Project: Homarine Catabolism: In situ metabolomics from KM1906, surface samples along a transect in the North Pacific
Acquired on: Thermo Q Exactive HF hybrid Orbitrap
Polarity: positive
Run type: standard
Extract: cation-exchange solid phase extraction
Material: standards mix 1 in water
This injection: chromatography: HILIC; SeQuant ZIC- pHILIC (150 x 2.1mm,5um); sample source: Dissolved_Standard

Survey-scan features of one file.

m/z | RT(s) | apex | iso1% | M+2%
64.065 | 766 | 2.3e4 | - | -
417.050 | 766 | 2.3e4 | - | -
287.977 | 766 | 2.2e4 | - | -
356.989 | 766 | 2.2e4 | - | -
289.011 | 766 | 2.1e4 | - | -
89.035 | 766 | 2.0e4 | - | -
92.071 | 766 | 1.8e4 | - | -
116.107 | 767 | 9.2e4 | - | -
252.967 | 767 | 8.8e4 | - | -
140.037 | 767 | 6.3e4 | - | -
232.019 | 767 | 6.2e4 | - | -
380.978 | 767 | 6.0e4 | - | -
233.020 | 767 | 6.0e4 | - | -
343.296 | 767 | 3.2e4 | - | -
288.014 | 767 | 2.8e4 | - | -
240.142 | 767 | 2.3e4 | - | -
385.129 | 767 | 2.1e4 | - | -
139.988 | 767 | 2.1e4 | - | -
353.936 | 767 | 2.0e4 | - | -
247.984 | 768 | 6.9e4 | - | -
206.967 | 768 | 5.3e4 | - | -
267.029 | 768 | 5.3e4 | - | -
122.027 | 768 | 4.1e4 | - | -
228.949 | 768 | 3.2e4 | - | -
386.940 | 768 | 3.1e4 | - | -
270.965 | 768 | 3.1e4 | - | -
268.970 | 768 | 3.0e4 | - | -
206.140 | 768 | 2.6e4 | - | -
447.027 | 768 | 2.6e4 | - | -
473.113 | 768 | 2.5e4 | - | -
170.154 | 768 | 2.3e4 | - | -
490.914 | 768 | 2.1e4 | - | -
402.960 | 769 | 5.2e4 | - | -
318.939 | 769 | 5.0e4 | - | -
93.041 | 769 | 3.7e4 | - | -
251.052 | 769 | 2.7e4 | - | -
334.090 | 769 | 2.3e4 | - | -
126.066 | 769 | 1.8e4 | - | -
149.117 | 769 | 1.7e4 | - | -
141.051 | 770 | 5.0e4 | - | -
